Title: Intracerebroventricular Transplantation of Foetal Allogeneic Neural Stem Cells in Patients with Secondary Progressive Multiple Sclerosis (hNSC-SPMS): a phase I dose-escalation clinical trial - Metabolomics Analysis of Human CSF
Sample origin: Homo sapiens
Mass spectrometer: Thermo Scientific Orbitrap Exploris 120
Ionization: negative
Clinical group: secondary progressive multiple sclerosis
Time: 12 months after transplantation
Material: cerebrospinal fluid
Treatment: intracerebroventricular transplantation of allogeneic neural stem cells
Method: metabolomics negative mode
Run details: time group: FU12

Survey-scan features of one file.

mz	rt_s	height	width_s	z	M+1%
91.0221	101	1.0e5	2	-	-
99.0064	103	1.7e5	4	-	-
75.0088	103	1.6e5	2	-	-
284.0294	104	6.0e4	6	-	-
86.0248	104	9.9e4	7	-	-
172.9942	104	3.1e5	15	1	16
120.0316	104	2.3e5	10	-	-
98.0248	104	1.7e5	6	-	-
283.0287	105	4.9e5	9	1	6
126.9647	105	4.7e5	3	-	-
269.0130	105	2.8e5	12	1	12
299.0063	105	1.7e5	8	1	8
254.9973	105	9.8e4	9	-	-
235.9789	105	9.4e4	52	-	-
351.0160	105	7.2e4	5	-	-
365.0317	105	6.5e4	6	-	-
202.0289	105	3.3e5	6	-	-
134.0473	105	2.0e5	2	-	-
317.9768	105	1.3e5	10	-	-
316.9790	105	9.8e4	12	-	-
176.9703	105	6.9e4	45	-	-
241.0830	105	9.6e4	1	-	-
247.1187	106	1.6e5	1	-	-
174.9547	106	1.5e5	26	-	-
344.9990	106	7.9e4	11	-	-
221.9580	106	2.7e5	48	-	-
188.9718	106	1.3e5	13	-	-
158.9391	106	1.3e5	11	-	-
359.0147	106	1.2e5	14	-	-
284.9906	106	8.9e4	8	-	-
220.9960	106	6.4e4	7	-	-
151.0432	106	1.9e5	2	-	-
201.1132	106	8.3e4	2	-	-
222.9556	106	7.2e4	18	-	-
303.9612	106	6.5e4	16	-	-
202.9874	107	7.5e5	16	-	-
236.9713	107	7.2e5	50	1	7
177.9682	107	3.1e5	48	-	-
220.9602	107	1.7e5	43	-	-
271.0701	107	9.2e4	1	-	-
345.0942	107	6.5e4	1	-	-
85.0295	107	2.0e5	1	-	-
126.9051	107	1.6e5	12	-	-
106.0411	107	1.1e5	2	-	-
109.0408	107	1.0e5	3	-	-
175.0976	107	6.8e4	1	-	-
100.9337	107	6.4e4	39	-	-
176.9501	107	6.0e4	28	-	-
179.0575	107	7.8e5	1	-	-
157.0871	107	4.8e5	2	1	9
261.1344	107	2.4e5	1	-	-
236.9768	107	1.5e5	24	1	18
151.0402	107	9.5e4	1	-	-
165.8374	107	8.5e4	5	-	-
163.8404	107	8.3e4	4	-	-
207.0121	108	1.9e5	1	-	-
360.2391	108	9.7e4	1	-	-
171.0483	108	8.4e4	2	-	-
191.0563	108	6.2e4	3	-	-
227.0413	108	3.2e5	1	-	-
149.0096	108	2.5e5	1	-	-
178.0669	108	2.5e5	1	-	-
168.0198	108	1.9e5	1	-	-
213.0256	108	1.7e5	1	-	-
182.0095	108	6.5e4	1	-	-
168.9894	108	8.7e5	1	-	-
212.9792	108	4.3e5	1	-	-
159.1027	108	3.2e5	1	-	-
215.1289	108	2.5e5	1	-	-
287.1500	108	1.3e5	1	-	-
169.0871	108	1.3e5	1	-	-
221.0820	108	1.1e6	1	-	-
183.1027	108	4.0e5	1	1	11
185.0747	108	3.5e5	1	-	-
165.0557	108	1.5e5	1	-	-
275.1500	108	9.0e4	1	-	-
122.0248	108	6.5e4	32	-	-
214.1449	109	3.9e5	1	-	-
192.0825	109	2.5e5	1	-	-
213.1132	109	7.8e4	3	-	-
162.0197	109	7.6e4	1	-	-
417.2131	109	1.5e5	1	-	-
239.1288	109	1.2e5	2	-	-
269.1396	109	1.0e5	3	-	-
113.0245	109	9.1e4	35	-	-
211.0976	109	6.4e4	2	-	-
301.1657	109	4.1e5	1	-	-
245.1394	109	2.7e5	1	-	-
91.0221	109	1.3e5	8	-	-
234.0643	109	1.0e5	1	-	-
225.0076	110	1.2e6	1	-	-
148.0404	110	8.9e5	1	-	-
253.1445	110	7.2e5	1	-	-
229.1445	110	5.2e5	1	-	-
117.9287	110	3.7e5	15	-	-
149.0608	110	3.3e5	1	-	-
115.0765	110	3.3e5	3	-	-
278.9949	110	3.1e5	1	-	-
173.1183	110	2.8e5	2	-	-
226.0072	110	1.8e5	1	-	-
359.1711	110	1.6e5	1	-	-
241.5738	110	1.5e5	1	-	-
247.0722	110	1.4e5	1	-	-
289.1658	110	8.5e4	2	-	-
313.1657	110	6.7e4	2	-	-
299.1864	110	6.2e4	2	-	-
431.2287	110	7.6e5	1	-	-
185.1183	110	5.9e5	1	-	-
497.1675	110	4.9e5	1	-	-
249.0778	110	4.0e5	1	-	-
215.0331	110	1.0e5	2	-	-
228.1605	110	8.9e5	1	-	-
255.0878	110	5.5e5	1	-	-
162.0456	110	3.2e5	1	-	-
180.0561	110	3.2e5	1	-	-
103.0401	110	2.8e5	11	-	-
241.1445	110	2.0e5	4	-	-
163.0252	110	1.9e5	1	-	-
225.1132	110	1.7e5	1	-	-
303.1449	110	1.1e5	2	-	-
207.1027	110	8.8e4	2	-	-
207.0513	110	7.6e4	2	-	-
199.0976	110	7.4e4	4	-	-
185.0819	110	1.3e5	3	-	-
235.1008	110	9.9e4	3	-	-
219.0877	110	9.3e4	1	-	-
337.1637	110	6.6e4	1	-	-
375.1659	110	6.3e4	2	-	-
285.1344	111	8.7e5	2	1	20
507.1216	111	1.9e5	10	-	-
175.0795	111	1.8e5	2	-	-
321.0683	111	1.3e5	5	-	-
94.9806	111	1.2e5	2	-	-
209.0820	111	1.1e5	2	-	-
93.0013	111	9.5e4	4	-	-
277.0752	111	9.1e4	2	-	-
283.1551	111	7.2e4	5	-	-
213.0256	111	1.2e6	1	-	-
167.0201	111	8.4e5	1	-	-
228.0408	111	3.6e5	1	-	-
91.0220	111	1.7e5	1	-	-
237.0440	111	1.3e5	1	-	-
157.0690	111	1.1e5	3	-	-
82.9542	111	8.5e4	9	-	-
197.1183	111	7.7e4	4	-	-
271.1188	111	6.5e4	4	-	-
243.1601	111	1.3e6	1	-	-
162.0561	111	9.1e5	1	1	11
103.0401	111	3.2e5	2	-	-
249.1529	111	2.2e5	1	-	-
211.0612	111	1.4e5	2	-	-
211.1339	111	9.5e4	3	-	-
163.0765	111	8.8e4	2	-	-
257.1394	111	8.8e4	5	-	-
307.0527	111	8.7e4	4	-	-
177.0951	111	7.9e4	3	-	-
255.1603	111	7.9e4	4	-	-
302.0733	111	3.0e5	6	-	-
225.0076	111	2.6e5	1	-	-
363.0604	111	7.9e4	4	-	-
342.0005	111	6.8e4	6	-	-
117.9287	112	5.2e5	2	-	-
201.1133	112	1.3e5	2	-	-
263.0597	112	1.2e5	2	-	-
96.9601	112	1.2e5	12	-	-
377.0759	112	8.3e4	4	-	-
355.0286	112	8.0e4	4	-	-
325.1479	112	7.3e4	1	-	-
303.1814	112	6.1e4	1	-	-
185.1183	112	9.4e5	1	1	12
175.0616	112	5.4e5	1	-	-
286.0826	112	5.2e5	6	-	-
321.0807	112	2.2e5	6	-	-
353.0316	112	1.8e5	4	-	-
267.1602	112	1.1e5	2	-	-
163.0403	112	6.1e4	5	-	-
221.0671	112	8.8e5	6	-	-
300.0435	112	2.6e5	4	-	-
377.0217	112	1.8e5	5	-	-
297.1343	112	1.3e5	2	-	-
283.1103	112	1.2e5	2	-	-
357.1555	112	1.2e5	1	-	-
355.0184	112	9.4e4	6	-	-
279.0481	112	9.3e4	5	-	-
375.2752	112	7.9e4	6	-	-
291.1449	112	7.5e4	2	-	-
149.0096	112	3.5e5	1	-	-
201.1496	112	2.5e5	2	-	-
91.0220	112	1.6e5	2	-	-
338.0603	112	1.1e5	4	-	-
356.0163	112	1.1e5	5	-	-
241.1080	112	1.0e5	2	-	-
329.1094	112	8.3e4	5	-	-
367.0318	112	7.9e4	4	-	-
381.0475	113	1.0e5	4	-	-
257.1758	113	8.0e4	5	-	-
341.1793	113	7.9e4	2	-	-
305.1607	113	7.2e4	4	-	-
339.0028	113	3.9e5	6	1	18
276.0538	113	3.9e5	6	-	-
121.0295	113	3.4e5	4	-	-
482.2612	113	1.5e5	1	-	-
324.1793	113	1.4e5	1	-	-
297.0652	113	1.1e5	6	-	-
122.0248	113	6.8e4	8	-	-
339.1635	113	6.6e4	2	-	-
129.0921	113	6.7e5	2	-	-
225.0076	113	6.4e5	2	-	-
297.0751	113	5.5e5	1	-	-
103.0401	113	3.8e5	13	-	-
262.0979	113	3.3e5	1	-	-
267.0725	113	1.9e5	5	-	-
310.1636	113	1.7e5	2	-	-
281.0883	113	1.5e5	6	-	-
327.1637	113	1.1e5	1	-	-
322.1188	113	1.1e5	2	-	-
141.0921	113	1.1e5	2	-	-
237.1167	113	9.0e4	2	-	-
222.0666	113	8.8e4	5	-	-
403.2338	113	6.8e4	1	-	-
329.2335	113	6.3e4	1	-	-
300.0983	114	7.7e5	6	-	-
443.1415	114	5.3e5	6	-	-
287.0869	114	1.1e5	6	-	-
263.1288	114	6.3e4	2	-	-
381.1019	114	6.3e4	4	-	-
253.1445	114	3.5e5	2	1	17
278.0507	114	1.6e5	5	-	-
209.1547	114	9.0e4	1	-	-
118.0299	114	8.3e4	1	-	-
523.1344	114	7.2e4	5	-	-
207.1058	114	9.4e5	4	-	-
117.9287	114	6.2e5	5	-	-
587.3074	114	1.1e5	2	-	-
233.0462	114	9.5e4	2	-	-
445.1381	114	8.8e4	5	-	-
387.2023	114	7.5e4	5	-	-
352.2051	114	6.3e4	3	-	-
145.0507	114	6.2e4	2	-	-
199.1340	114	2.8e5	5	-	-
194.9058	114	1.7e5	7	-	-
136.0166	114	1.7e5	1	-	-
463.1127	114	1.6e5	17	-	-
201.9061	114	7.4e4	5	-	-
118.9695	114	6.9e4	4	-	-
243.1601	115	2.6e5	2	1	15
155.0714	115	9.4e4	11	-	-
267.1238	115	8.4e4	2	-	-
315.1450	115	7.6e4	6	-	-
209.0043	115	6.8e4	8	-	-
641.0905	115	6.6e4	6	-	-
104.9539	115	6.5e4	6	-	-
182.9886	115	3.6e5	2	-	-
283.1374	115	1.1e5	1	-	-
208.1055	115	6.9e4	4	-	-
367.2617	115	6.9e4	1	-	-
279.0126	115	1.1e6	1	-	-
301.0057	115	9.2e5	1	-	-
112.9856	115	8.9e5	10	-	-
301.0601	115	6.9e5	1	-	-
305.0315	115	5.2e5	1	-	-
278.0150	115	3.4e5	1	-	-
135.0451	115	3.1e5	4	-	-
373.0453	115	2.5e5	1	-	-
253.0933	115	2.1e5	10	-	-
323.0422	115	1.7e5	1	-	-
92.9280	115	1.5e5	8	-	-
357.0139	115	9.8e4	2	-	-
238.1018	115	8.7e4	10	-	-
227.2017	115	8.6e4	9	-	-
111.0452	115	6.4e4	8	-	-
462.1156	115	2.1e5	18	-	-
315.0578	115	1.9e5	1	-	-
375.0244	115	1.6e5	3	-	-
238.0980	115	1.3e5	9	-	-
160.0378	115	1.2e5	25	-	-
142.9752	115	8.2e4	9	-	-
281.2486	115	7.9e4	4	-	-
150.0091	116	1.1e6	1	-	-
212.0460	116	5.6e5	1	-	-
213.0431	116	5.2e5	1	-	-
114.9341	116	2.9e5	17	-	-
120.0316	116	2.9e5	17	-	-
309.1381	116	2.8e5	1	-	-
74.9908	116	2.2e5	2	-	-
119.9470	116	1.5e5	4	-	-
317.0370	116	1.2e5	2	-	-
71.0139	116	1.2e5	64	-	-
247.0315	116	8.5e4	1	-	-
508.1218	116	6.8e4	9	-	-
121.0156	116	6.5e4	2	-	-
353.0136	116	4.8e5	2	1	18
91.0221	116	4.7e5	3	-	-
283.1039	116	4.1e5	11	-	-
102.9568	116	2.9e5	6	-	-
329.1969	116	2.7e5	2	-	-
160.9355	116	2.2e5	16	-	-
116.9725	116	2.0e5	6	-	-
235.1191	116	2.0e5	1	-	-
156.9909	116	1.8e5	13	-	-
74.9900	116	1.1e5	2	-	-
143.0714	116	1.1e5	3	-	-
367.0136	116	6.8e4	2	-	-
805.1949	116	6.1e4	5	-	-
262.0979	116	8.7e5	1	-	-
237.0620	116	3.6e5	1	-	-
345.0499	116	2.3e5	9	-	-
177.0407	116	1.8e5	2	-	-
167.0201	116	1.7e5	2	-	-
193.0870	116	1.7e5	2	-	-
309.1530	116	1.6e5	2	-	-
87.0452	116	9.9e4	4	-	-
358.9935	116	8.2e4	3	-	-
165.8374	116	6.2e4	6	-	-
300.0257	117	8.3e5	2	1	10
181.0358	117	3.9e5	1	-	-
227.0413	117	3.7e5	1	-	-
313.1145	117	1.8e5	10	-	-
375.1658	117	1.7e5	2	-	-
171.1391	117	1.2e5	18	-	-
205.0869	117	1.0e5	2	-	-
361.1503	117	9.7e4	1	-	-
291.0158	117	8.4e5	1	-	-
279.0126	117	8.4e5	1	-	-
226.0071	117	6.4e5	1	-	-
288.0440	117	3.9e5	1	-	-
144.0455	117	3.9e5	2	-	-
227.0219	117	3.5e5	1	-	-
333.1354	117	2.9e5	1	-	-
521.1372	117	2.6e5	18	1	44
138.0197	117	2.2e5	1	-	-
118.9269	117	1.8e5	17	-	-
169.0870	117	1.6e5	2	-	-
259.0826	117	1.6e5	1	-	-
303.0023	117	1.5e5	1	-	-
163.0401	117	1.2e5	3	-	-
282.9950	117	1.0e5	2	-	-
101.0608	117	9.0e4	71	-	-
163.8403	117	7.0e4	2	-	-
361.0623	117	6.7e4	2	-	-
237.0984	117	1.1e6	9	-	-
359.0655	117	4.5e5	9	-	-
601.3231	117	4.0e5	1	1	43
295.0859	117	1.6e5	9	-	-
271.1550	117	1.4e5	2	-	-
127.8973	117	1.3e5	6	-	-
94.9251	117	9.6e4	7	-	-
162.1037	117	7.0e4	4	-	-
143.1078	117	7.5e5	1	-	-
146.9660	117	1.6e5	15	-	-
115.0401	117	1.5e5	30	-	-
335.0212	117	1.2e5	7	-	-
273.0752	117	9.8e4	9	-	-
401.2180	117	8.1e4	2	-	-
325.2023	117	6.1e4	2	-	-
207.1058	118	1.1e6	7	-	-
222.1211	118	6.9e5	11	-	-
182.9886	118	1.3e5	2	-	-
209.1026	118	7.3e4	2	-	-
130.9312	118	6.0e4	2	-	-
235.0647	118	2.1e5	1	-	-
323.1687	118	1.3e5	2	-	-
171.8317	118	9.7e4	4	-	-
301.0601	118	1.1e6	1	-	-
89.0244	118	7.1e5	9	-	-
379.1561	118	3.3e5	1	-	-
393.1716	118	3.2e5	1	-	-
226.9868	118	2.8e5	1	-	-
167.8366	118	2.5e5	3	-	-
150.9888	118	2.4e5	1	-	-
421.2230	118	2.2e5	1	-	-
369.1273	118	2.2e5	1	-	-
396.1462	118	1.1e5	1	-	-
212.1292	118	1.0e5	1	-	-
256.1918	118	7.7e4	1	-	-
158.9101	118	7.3e4	3	-	-
131.0350	118	6.4e4	6	-	-
162.0999	118	6.1e4	4	-	-
161.1003	118	8.6e5	9	-	-
299.0265	118	8.4e5	1	-	-
279.1636	118	7.5e5	1	-	-
103.9567	118	1.9e5	10	-	-
313.0422	118	1.1e5	1	-	-
136.8618	118	1.0e5	6	-	-
239.1289	118	6.3e4	2	-	-
212.8347	119	3.9e5	6	-	-
149.0095	119	3.6e5	5	-	-
312.7312	119	2.9e5	5	-	-
310.7333	119	1.9e5	5	-	-
329.2334	119	1.4e5	2	-	-
445.2961	119	9.8e4	1	-	-
297.2070	119	8.5e4	1	-	-
305.2156	119	8.2e5	1	1	19
253.0753	119	1.9e5	2	-	-
277.1806	119	7.4e4	1	-	-
179.0562	119	1.5e5	4	-	-
337.1843	119	1.2e5	2	-	-
114.9363	119	9.8e4	6	-	-
147.9465	119	5.4e5	10	-	-
332.1740	119	1.1e5	2	-	-
